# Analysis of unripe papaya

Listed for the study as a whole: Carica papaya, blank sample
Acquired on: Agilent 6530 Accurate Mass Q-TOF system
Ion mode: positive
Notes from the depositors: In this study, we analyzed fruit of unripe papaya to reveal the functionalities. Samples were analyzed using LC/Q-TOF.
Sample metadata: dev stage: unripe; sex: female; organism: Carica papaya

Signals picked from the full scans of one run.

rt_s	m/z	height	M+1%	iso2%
1567	418.220	4.4e4	27	-
1567	409.159	1.4e4	24	-
1567	387.178	2.9e5	23	-
1567	405.208	6.5e4	-	-
1567	445.230	2.2e4	-	-
1567	431.214	6.2e3	-	-
1567	426.137	5.7e3	-	-
1567	267.121	1.2e4	20	-
1568	404.205	2.7e5	-	-
1568	425.133	2.2e4	-	-
1568	389.183	1.1e4	17	-
1568	105.069	6.9e3	-	-
1568	369.167	4.1e3	30	-
1568	406.210	1.2e4	13	-
1568	281.100	4.2e3	-	-
1569	178.121	5.0e3	-	-
1573	151.021	3.9e3	-	-
1574	127.061	6.7e3	-	-
1576	230.246	3.0e4	17	-
1581	261.108	3.9e3	-	-
1595	387.177	1.5e4	-	-
1595	409.158	3.8e3	33	-
1596	425.132	3.8e3	31	-
1610	127.071	8.3e3	-	-
1617	177.053	1.1e4	11	-
1617	149.022	6.8e3	10	-
1617	223.094	4.9e3	-	-
1621	387.177	5.3e3	29	-
1625	302.303	3.6e4	19	3
1633	327.005	1.3e4	-	-
1633	331.000	4.5e3	-	-
1634	329.002	1.3e4	13	-
1652	393.283	3.9e3	-	-
1657	107.069	7.4e3	-	-
1657	236.220	5.3e3	-	-
1658	219.193	1.3e4	16	-
1666	416.212	8.8e3	20	-
1666	432.235	3.0e4	28	6
1666	473.261	4.2e3	41	-
1666	446.250	9.1e3	30	8
